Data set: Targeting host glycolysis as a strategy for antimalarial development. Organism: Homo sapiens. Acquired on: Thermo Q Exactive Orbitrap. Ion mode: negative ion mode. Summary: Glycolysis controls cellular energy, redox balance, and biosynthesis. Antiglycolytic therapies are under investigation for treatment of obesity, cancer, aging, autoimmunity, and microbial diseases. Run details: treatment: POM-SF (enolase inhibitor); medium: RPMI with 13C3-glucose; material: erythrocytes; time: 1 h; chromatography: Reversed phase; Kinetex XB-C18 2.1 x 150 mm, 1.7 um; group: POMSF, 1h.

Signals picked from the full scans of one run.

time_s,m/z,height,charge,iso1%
4,83.023,1.2e6,-,-
5,60.016,1.5e6,-,-
5,68.012,1.4e6,-,-
5,74.023,2.5e5,-,-
6,75.007,7.8e5,-,-
9,83.023,1.1e6,-,-
11,96.968,2.3e5,-,-
12,60.015,1.5e6,1,1
12,83.023,1.1e6,-,-
14,136.050,8.9e4,-,-
15,68.012,1.4e6,-,-
15,318.974,9.0e3,-,-
16,74.023,2.6e5,-,-
16,60.015,1.6e6,-,-
16,68.012,1.5e6,-,-
16,85.003,8.4e5,-,-
16,75.007,8.0e5,-,-
16,98.023,7.2e5,-,-
16,65.997,3.1e5,-,-
19,60.016,1.2e6,-,-
20,68.012,1.5e6,-,-
20,83.023,1.3e6,-,-
20,75.007,8.1e5,-,-
20,98.023,7.0e5,-,-
20,237.972,1.0e4,-,-
22,60.018,2.6e4,-,-
22,109.998,9.8e3,-,-
23,72.991,4.6e5,-,-
23,197.092,8.8e3,-,-
23,147.029,9.1e3,-,-
24,60.016,1.4e6,1,1
24,260.104,1.0e4,-,-
25,115.000,8.7e3,-,-
27,109.022,9.2e3,-,-
27,202.025,9.6e3,-,-
27,187.096,9.1e3,-,-
29,85.003,8.4e5,-,-
29,91.028,9.4e4,-,-
29,237.973,1.0e4,-,-
29,155.106,8.9e3,-,-
30,68.012,1.4e6,-,-
30,328.058,8.8e3,-,-
31,60.016,1.4e6,1,1
32,65.997,2.7e5,-,-
33,136.050,1.0e5,-,-
33,118.925,2.1e4,-,-
34,60.016,1.4e6,-,-
35,72.991,4.8e5,-,-
35,74.023,2.5e5,-,-
35,109.022,9.2e3,-,-
36,98.023,7.0e5,-,-
37,60.018,2.6e4,-,-
38,210.060,8.9e3,-,-
39,68.012,1.4e6,-,-
39,187.071,9.7e3,-,-
40,65.997,3.0e5,-,-
40,152.045,6.2e4,-,-
40,164.070,9.6e3,-,-
40,219.098,9.4e3,-,-
41,125.927,8.9e3,-,-
42,60.015,1.6e6,1,1
42,74.023,2.5e5,-,-
42,95.979,9.6e3,-,-
42,137.045,1.1e4,-,-
44,91.028,1.1e5,-,-
45,83.023,1.2e6,-,-
45,85.003,8.7e5,-,-
45,203.082,1.7e5,1,16
45,142.013,9.3e3,-,-
46,207.105,8.8e3,-,-
47,60.016,1.2e6,-,-
48,68.012,1.5e6,-,-
48,75.007,7.9e5,-,-
49,85.003,8.3e5,-,-
49,74.023,2.3e5,-,-
50,115.021,9.3e3,-,-
50,91.028,9.9e4,-,-
50,136.050,9.8e4,1,9
50,152.045,6.0e4,-,-
50,118.925,2.2e4,-,-
50,88.047,9.9e3,-,-
50,338.060,9.2e3,-,-
52,60.016,1.6e6,1,1
54,85.003,7.8e5,-,-
54,74.989,9.1e3,-,-
57,60.016,1.3e6,-,-
58,208.061,9.8e3,-,-
58,338.060,9.5e3,-,-
59,68.012,1.5e6,-,-
59,83.023,1.3e6,-,-
59,85.003,8.7e5,-,-
59,98.023,7.6e5,-,-
59,65.997,3.4e5,-,-
59,74.023,2.5e5,-,-
59,92.024,2.4e5,-,-
59,108.019,1.6e5,-,-
59,136.050,1.0e5,-,-
59,91.028,1.0e5,-,-
59,125.927,9.9e3,-,-
59,118.931,8.8e3,-,-
61,172.957,9.6e3,-,-
61,134.895,9.0e3,-,-
61,200.173,8.9e3,-,-
62,83.023,1.0e6,-,-
62,60.018,2.6e4,-,-
64,60.016,1.2e6,-,-
65,68.012,1.5e6,-,-
65,85.003,7.5e5,-,-
65,75.007,7.3e5,-,-
65,97.039,1.6e5,-,-
65,73.028,1.2e5,-,-
65,305.068,1.2e5,2,23
65,91.028,1.1e5,-,-
65,354.061,7.0e4,-,-
65,338.066,3.1e4,-,-
66,611.144,1.2e5,1,24
66,211.928,1.0e5,-,-
66,210.930,7.0e4,-,-
66,192.958,4.2e4,-,-
66,96.958,4.1e4,-,-
66,213.925,3.5e4,-,-
67,134.893,8.4e6,-,-
67,136.890,2.7e6,-,-
67,197.807,1.1e6,-,-
67,135.893,9.5e5,-,-
67,195.810,8.4e5,-,-
67,132.899,4.4e5,-,-
67,137.890,3.2e5,-,-
67,259.022,2.7e5,-,-
67,262.032,1.3e5,-,-
67,133.013,1.3e5,-,-
67,425.080,1.2e5,-,-
67,203.066,1.2e5,-,-
67,138.889,9.6e4,-,-
67,147.028,7.0e4,-,-
67,261.038,7.0e4,-,-
67,260.088,5.5e4,-,-
67,217.082,4.2e4,-,-
67,146.044,6.0e6,1,6
67,132.029,5.3e6,1,4
67,195.050,4.7e6,1,6
67,92.926,2.6e6,-,-
67,165.836,1.1e6,-,-
67,163.839,1.1e6,-,-
67,128.034,9.1e5,1,4
67,70.944,9.0e5,-,-
67,191.055,6.0e5,-,-
67,162.841,5.9e5,-,-
67,72.941,5.9e5,-,-
67,165.039,5.4e5,-,-
67,164.838,4.9e5,-,-
67,177.039,4.6e5,-,-
67,160.841,3.7e5,-,-
67,167.833,3.6e5,-,-
67,162.838,3.5e5,-,-
67,318.076,2.9e5,-,-
67,290.088,2.8e5,-,-
67,166.834,2.0e5,-,-
67,102.054,1.6e5,-,-
67,171.005,1.2e5,-,-
67,115.002,1.1e5,-,-
67,168.831,9.1e4,-,-
67,229.011,8.9e4,-,-
67,267.072,8.7e4,-,-
67,193.034,8.0e4,-,-
67,209.066,7.1e4,-,-
67,250.093,7.0e4,-,-
67,167.996,5.2e4,-,-
67,171.040,5.1e4,-,-
67,231.018,4.5e4,-,-
68,96.968,3.1e6,-,-
68,131.045,6.2e5,-,-
68,154.927,4.1e5,-,-
68,104.033,4.0e5,-,-
68,189.988,2.8e5,-,-
68,204.004,2.5e5,-,-
68,200.931,2.5e5,-,-
68,225.986,1.4e5,-,-
68,88.986,1.3e5,-,-
68,168.026,9.2e4,-,-
68,191.985,7.3e4,-,-
68,207.050,3.4e4,-,-
69,96.920,1.7e6,-,-
69,284.775,1.7e6,-,-
69,268.801,1.6e6,-,-
69,150.885,1.4e6,-,-
69,152.882,1.4e6,-,-
69,270.798,1.1e6,-,-
69,266.803,1.1e6,-,-
69,282.777,9.6e5,-,-
69,210.841,7.9e5,-,-
69,208.844,5.7e5,-,-
69,154.879,4.7e5,-,-
69,212.838,3.8e5,-,-
69,168.856,3.6e5,-,-
69,166.859,3.5e5,-,-
69,197.021,4.2e4,-,-
69,102.955,4.0e6,-,-
69,108.900,3.4e6,-,-
69,110.897,2.2e6,-,-
69,104.952,1.4e6,-,-
69,146.982,7.4e5,-,-
69,203.020,6.1e5,-,-
69,112.894,3.6e5,-,-
69,148.979,2.4e5,-,-
69,205.017,1.8e5,-,-
69,248.863,1.7e5,-,-
69,161.993,1.2e5,-,-
69,189.004,9.5e4,-,-
70,89.023,1.1e7,1,4
70,116.971,7.6e6,1,2
70,127.000,6.7e6,1,3
70,145.060,3.2e6,1,5
70,112.984,1.8e6,-,-
70,132.945,1.6e6,-,-
70,118.929,9.1e5,-,-
70,272.098,7.1e5,-,-
70,124.006,5.8e5,-,-
70,269.088,5.4e5,1,10
70,134.942,5.0e5,-,-
70,157.010,4.6e5,-,-
70,198.975,3.7e5,-,-
70,128.958,2.9e5,-,-
70,120.926,2.7e5,-,-
70,213.048,2.5e5,-,-
70,184.959,2.4e5,-,-
70,282.936,2.4e5,-,-
70,266.963,2.4e5,-,-
70,280.978,2.3e5,-,-
70,364.939,2.2e5,-,-
70,272.908,2.2e5,-,-
70,194.988,2.1e5,-,-
70,380.914,1.8e5,-,-
70,274.905,1.6e5,-,-
70,276.991,1.5e5,-,-
70,260.889,1.5e5,-,-
70,288.882,1.5e5,-,-
70,354.911,1.5e5,-,-
70,348.837,1.4e5,-,-
70,218.994,1.4e5,-,-
70,298.911,1.4e5,-,-
70,370.885,1.3e5,-,-
70,356.908,1.2e5,-,-
70,372.882,1.2e5,-,-
70,290.879,1.2e5,-,-
70,200.972,1.2e5,-,-
70,152.045,1.1e5,-,-
70,134.034,8.7e4,-,-
70,144.028,5.3e4,-,-
71,218.042,1.3e7,1,3
71,215.032,1.1e7,1,7
71,319.094,8.4e6,1,11
71,182.065,6.7e6,1,3
71,295.050,5.9e6,1,8
71,179.055,5.7e6,1,7
71,311.024,4.0e6,1,8
71,61.987,3.6e6,-,-
71,305.079,3.4e6,-,-
71,306.076,2.8e6,1,13
71,321.052,1.7e6,1,10
71,92.033,1.5e6,-,-
71,71.012,1.3e6,1,11
71,142.974,1.1e6,-,-
71,228.071,1.1e6,-,-
71,164.054,1.1e6,-,-
71,225.061,1.1e6,-,-
71,420.164,1.0e6,1,10
71,119.033,9.3e5,-,-
71,417.154,9.2e5,-,-
71,87.007,9.0e5,-,-
71,242.087,8.7e5,-,-
71,116.033,8.2e5,-,-
71,120.037,8.0e5,-,-
71,113.023,7.9e5,-,-
71,393.027,5.7e5,-,-
71,171.026,5.5e5,-,-
71,74.022,5.3e5,-,-
71,143.034,4.8e5,-,-
71,216.027,4.8e5,-,-
71,328.058,4.8e5,-,-
71,213.016,4.6e5,-,-
71,387.082,4.3e5,-,-
71,102.026,4.2e5,-,-
71,209.004,4.0e5,-,-
71,377.053,4.0e5,-,-
71,403.055,3.9e5,-,-
71,475.029,3.5e5,-,-
71,180.049,3.5e5,-,-
71,344.032,3.2e5,-,-
71,227.064,3.0e5,-,-
71,118.049,2.7e5,-,-
71,291.007,2.7e5,-,-
71,485.058,2.7e5,-,-
71,296.952,2.4e5,-,-
71,122.043,2.4e5,-,-
71,130.049,2.3e5,-,-
71,61.019,2.2e5,-,-
71,306.981,2.2e5,-,-
71,379.011,2.2e5,-,-
71,131.033,2.1e5,-,-
71,149.044,2.0e5,-,-
71,90.017,2.0e5,-,-
71,555.130,1.8e5,-,-
71,394.929,1.7e5,-,-
71,450.985,1.6e5,-,-
71,452.982,1.6e5,-,-
71,378.955,1.6e5,-,-
71,312.926,1.6e5,-,-
71,459.056,1.5e5,-,-
71,466.959,1.5e5,-,-
71,461.014,1.4e5,-,-
71,476.988,1.4e5,-,-
71,379.050,1.4e5,-,-
71,134.044,1.4e5,-,-
71,181.070,1.3e5,-,-
71,322.955,1.3e5,-,-
71,388.984,1.3e5,-,-
71,315.018,1.2e5,-,-
71,468.956,1.2e5,-,-
71,129.018,1.2e5,-,-
71,548.962,1.2e5,-,-
71,328.135,1.1e5,-,-
71,178.034,1.1e5,-,-
71,629.062,9.5e4,-,-
71,99.007,8.3e4,-,-
71,299.043,8.1e4,-,-
71,325.125,6.7e4,-,-
71,237.091,1.3e8,1,8
71,89.023,7.0e6,1,7
71,335.068,4.1e6,1,11
71,235.075,2.3e6,1,11
71,497.172,1.9e6,1,16
71,513.145,1.4e6,1,18
71,161.044,1.0e6,1,6
71,122.974,1.0e6,-,-
71,417.071,9.2e5,-,-
71,401.097,8.5e5,-,-
71,238.089,7.3e5,-,-
71,88.039,7.0e5,-,-
71,101.023,6.6e5,-,-
71,475.189,6.4e5,-,-
71,253.086,5.1e5,-,-
71,130.061,4.1e5,-,-
71,499.074,4.0e5,-,-
71,515.048,3.1e5,-,-
71,571.104,3.0e5,-,-
71,433.045,2.5e5,-,-
71,491.004,2.5e5,-,-
71,395.023,2.3e5,-,-
71,409.001,2.0e5,-,-
71,212.064,1.9e5,-,-
71,418.973,1.6e5,-,-
71,224.978,1.6e5,-,-
71,493.001,1.5e5,-,-
71,85.028,1.3e5,-,-
71,573.007,1.3e5,-,-
71,188.020,1.2e5,-,-
71,631.060,7.4e4,-,-
72,94.979,2.4e6,-,-
72,114.054,1.1e6,-,-
72,173.103,5.1e5,-,-
72,79.955,2.2e5,-,-
72,346.055,8.9e4,-,-
72,230.923,5.9e4,-,-
73,63.961,2.7e6,-,-
73,116.070,2.6e6,-,-
73,256.059,4.6e5,-,-
73,131.081,4.1e5,-,-
73,262.059,3.1e5,-,-
73,125.016,2.7e5,-,-
73,80.980,2.6e5,-,-
73,259.049,2.2e5,-,-
73,313.160,1.9e5,-,-
73,258.056,1.4e5,-,-
73,458.889,6.1e4,-,-
73,200.032,5.1e4,-,-
73,130.086,9.9e6,1,6
73,180.065,1.5e6,-,-
73,61.016,1.3e6,1,4
73,138.055,8.3e5,-,-
73,188.045,8.1e5,-,-
73,212.090,6.9e5,-,-
73,148.042,6.7e5,-,-
73,198.074,4.4e5,-,-
73,190.042,2.7e5,-,-
73,204.019,2.6e5,-,-
73,228.064,2.2e5,-,-
73,384.956,2.2e5,-,-
73,226.996,1.9e5,-,-
73,142.997,1.4e5,-,-
73,214.048,1.4e5,-,-
73,203.103,1.0e5,-,-
73,464.276,8.5e4,-,-
73,259.022,8.1e4,-,-
73,166.050,7.0e4,-,-
73,190.904,5.3e4,-,-
74,92.926,6.1e6,-,-
74,60.016,5.2e6,-,-
74,94.923,4.1e6,-,-
74,108.900,2.2e6,-,-
